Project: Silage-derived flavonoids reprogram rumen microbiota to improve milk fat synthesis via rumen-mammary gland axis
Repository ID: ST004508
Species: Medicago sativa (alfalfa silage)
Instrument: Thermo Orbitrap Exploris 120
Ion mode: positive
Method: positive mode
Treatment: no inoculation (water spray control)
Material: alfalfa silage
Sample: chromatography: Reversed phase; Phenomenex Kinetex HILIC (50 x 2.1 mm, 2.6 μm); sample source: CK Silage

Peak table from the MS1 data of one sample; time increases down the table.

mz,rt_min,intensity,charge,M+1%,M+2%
444.405,4.27,2.4e6,1,30,-
217.195,4.27,1.5e6,-,-,-
981.481,4.27,1.2e6,-,-,-
357.263,4.28,2.7e6,-,-,-
253.216,4.28,2.3e6,-,-,-
424.252,4.28,2.1e6,1,35,-
360.310,4.28,2.0e6,-,-,-
244.227,4.28,1.9e6,-,-,-
1045.559,4.28,1.7e6,1,61,-
457.332,4.28,1.3e6,-,-,-
245.190,4.28,1.3e6,-,-,-
404.264,4.28,1.2e6,-,-,-
217.158,4.28,3.4e6,1,18,-
245.174,4.28,3.1e6,-,-,-
355.224,4.28,1.3e6,-,-,-
263.237,4.29,7.5e6,1,17,-
281.247,4.29,6.8e6,1,22,-
267.156,4.29,4.5e6,-,-,-
293.284,4.29,2.6e6,-,-,-
277.179,4.30,8.2e6,-,-,-
966.511,4.30,7.0e6,1,33,11
407.327,4.30,3.3e6,1,28,-
301.216,4.30,2.8e6,1,26,-
245.226,4.30,1.8e6,-,-,-
317.172,4.30,8.9e6,1,21,-
360.251,4.30,5.5e6,1,23,-
295.190,4.30,5.2e6,1,18,-
345.240,4.30,4.7e6,-,-,-
375.193,4.30,2.2e6,1,22,-
357.203,4.31,9.1e6,1,24,-
289.179,4.31,3.7e6,1,21,-
352.247,4.31,2.9e6,1,25,-
326.232,4.31,2.8e6,-,-,-
305.247,4.32,5.4e6,-,-,-
311.258,4.32,2.8e6,-,-,-
291.157,4.32,2.1e6,-,-,-
422.289,4.32,2.1e6,-,-,-
404.279,4.32,1.9e6,1,28,-
301.177,4.32,1.4e6,-,-,-
652.514,4.32,1.3e6,-,-,-
493.280,4.32,8.0e6,1,32,-
515.263,4.32,6.5e6,1,27,-
362.267,4.32,2.7e6,1,24,-
344.316,4.32,2.5e6,-,-,-
450.285,4.32,2.1e6,1,42,-
510.307,4.32,1.9e6,1,30,-
597.271,4.32,1.8e6,1,37,-
261.184,4.32,1.5e6,-,-,-
455.240,4.33,2.1e6,1,28,-
312.326,4.33,2.1e6,-,-,-
255.195,4.33,1.8e6,-,-,-
456.297,4.33,1.3e6,-,-,-
76.039,4.34,4.0e6,-,-,-
393.261,4.34,3.7e6,-,-,-
435.273,4.34,3.4e6,1,30,-
452.301,4.34,2.6e6,1,33,-
446.288,4.34,2.5e6,-,-,-
346.258,4.34,2.4e6,-,-,-
445.313,4.34,2.3e6,-,-,-
353.209,4.34,2.0e6,-,-,-
440.358,4.34,2.0e6,-,-,-
388.305,4.34,1.8e6,-,-,-
417.263,4.34,1.5e6,-,-,-
457.256,4.34,2.8e6,1,29,-
253.180,4.34,2.4e6,-,-,-
207.138,4.34,2.1e6,-,-,-
641.297,4.34,1.7e6,1,42,-
294.242,4.35,3.6e6,1,19,-
259.190,4.35,2.6e6,-,-,-
334.237,4.35,2.3e6,1,31,-
301.237,4.35,1.7e6,-,-,-
275.162,4.35,1.4e6,-,-,-
1013.531,4.35,1.4e6,1,59,-
448.303,4.35,6.2e6,1,27,-
361.295,4.35,3.1e6,1,20,-
281.172,4.35,2.9e6,-,-,-
322.274,4.36,9.4e6,1,21,-
342.373,4.36,8.3e6,1,22,-
383.277,4.36,5.3e6,1,21,-
265.216,4.36,4.6e6,1,20,-
378.263,4.36,2.3e6,1,26,-
316.225,4.36,1.4e6,-,-,-
287.198,4.36,1.4e6,-,-,-
440.279,4.36,1.3e6,-,-,-
278.248,4.37,8.7e6,1,20,-
501.391,4.37,7.8e6,1,38,-
425.378,4.37,4.3e6,1,31,-
249.221,4.37,3.7e6,1,19,-
318.240,4.37,2.7e6,1,21,-
215.164,4.37,2.7e6,-,-,-
393.311,4.37,2.6e6,1,28,-
661.427,4.37,2.3e6,-,-,-
261.221,4.37,1.9e6,-,-,-
394.259,4.37,1.3e6,-,-,-
458.312,4.37,3.1e6,1,30,-
370.331,4.37,2.5e6,1,20,-
423.272,4.37,2.4e6,1,25,-
348.252,4.37,2.0e6,-,-,-
332.279,4.37,1.5e6,-,-,-
211.133,4.37,1.3e6,-,-,-
480.272,4.37,1.2e6,1,33,-
313.177,4.38,3.4e6,1,18,-
789.439,4.38,2.4e6,1,47,-
428.280,4.38,1.5e6,-,-,-
329.268,4.38,1.4e6,-,-,-
899.500,4.38,1.3e6,1,48,-
363.214,4.38,8.5e6,1,18,-
356.279,4.38,7.9e6,1,21,-
455.352,4.38,2.2e6,1,27,-
655.313,4.38,1.6e6,1,37,-
323.222,4.39,1.1e7,1,20,-
341.232,4.39,2.3e6,-,-,-
358.257,4.39,1.9e6,-,-,-
437.341,4.39,1.6e6,1,40,-
267.268,4.39,1.3e6,-,-,-
421.256,4.40,5.7e6,1,27,-
408.274,4.40,3.9e6,-,-,-
460.306,4.40,2.1e6,1,32,-
391.263,4.40,1.7e6,-,-,-
386.290,4.40,1.7e6,-,-,-
373.253,4.40,1.3e6,-,-,-
306.251,4.40,1.3e6,-,-,-
372.311,4.40,1.2e6,-,-,-
331.187,4.40,8.4e6,1,22,-
88.608,4.40,1.8e6,-,-,-
327.232,4.41,6.3e6,1,24,-
326.231,4.41,1.9e6,-,-,-
314.269,4.42,1.6e6,-,-,-
416.290,4.42,6.3e6,1,25,-
249.185,4.42,6.2e6,1,16,-
267.195,4.42,5.2e6,1,20,-
235.169,4.43,8.8e6,1,18,-
551.265,4.43,5.9e6,1,32,-
363.193,4.43,4.3e6,1,24,9
370.295,4.43,4.0e6,1,31,-
290.211,4.43,3.5e6,-,-,-
325.237,4.43,3.1e6,-,-,-
450.321,4.43,1.5e6,1,45,-
327.253,4.43,6.3e6,1,13,-
498.400,4.43,4.6e6,1,27,-
203.143,4.43,4.4e6,-,-,-
457.368,4.43,4.2e6,1,33,-
291.232,4.43,3.3e6,1,20,76
185.132,4.43,2.4e6,-,-,-
247.206,4.43,2.0e6,-,-,-
425.289,4.43,1.8e6,-,-,-
481.373,4.43,1.7e6,-,-,-
625.407,4.43,1.5e6,1,44,-
213.148,4.43,1.4e6,-,-,-
201.164,4.44,5.7e6,1,15,-
193.158,4.44,4.7e6,1,16,-
368.279,4.44,4.5e6,1,29,-
503.355,4.44,3.6e6,1,27,-
221.153,4.44,2.6e6,-,-,-
424.305,4.44,2.4e6,1,33,-
227.164,4.44,2.3e6,-,-,-
104.107,4.44,1.6e6,-,-,-
259.205,4.45,7.1e6,1,20,-
309.242,4.45,6.4e6,1,20,-
76.039,4.45,4.6e6,-,-,-
334.207,4.45,4.1e6,-,-,-
307.263,4.45,3.7e6,1,23,-
655.276,4.45,3.5e6,1,35,-
74.060,4.45,2.8e6,-,-,-
241.195,4.45,2.4e6,-,-,-
83.060,4.45,1.6e6,-,-,-
320.256,4.45,1.6e6,-,-,-
743.436,4.45,1.5e6,1,45,-
569.275,4.45,1.5e6,-,-,-
446.289,4.45,1.3e6,-,-,-
299.220,4.45,1.3e6,-,-,-
567.404,4.45,1.2e6,-,-,-
345.204,4.45,5.1e6,1,20,-
571.436,4.45,4.3e6,1,43,-
373.235,4.45,3.8e6,1,23,-
382.265,4.45,3.3e6,-,-,-
333.241,4.45,2.2e6,-,-,-
499.376,4.45,2.1e6,-,-,-
259.190,4.45,2.1e6,-,-,-
281.172,4.45,1.9e6,-,-,-
163.123,4.45,1.7e6,-,-,-
535.414,4.45,1.4e6,-,-,-
173.132,4.45,1.4e6,-,-,-
447.272,4.45,1.3e6,-,-,-
103.086,4.46,7.7e6,-,-,-
116.070,4.46,6.2e6,-,-,-
375.250,4.46,4.5e6,1,22,-
625.266,4.46,2.8e6,1,46,-
446.420,4.46,1.9e6,-,-,-
507.330,4.46,1.5e6,-,-,-
1069.557,4.47,9.6e6,1,61,22
1091.539,4.47,2.4e6,1,63,26
397.211,4.47,1.6e6,-,-,-
271.190,4.47,1.3e6,-,-,-
338.269,4.47,7.0e6,-,-,-
209.153,4.47,4.3e6,-,-,-
633.416,4.47,2.5e6,1,43,-
565.244,4.47,2.2e6,1,35,-
634.502,4.47,1.5e6,-,-,-
402.394,4.48,7.8e6,1,31,-
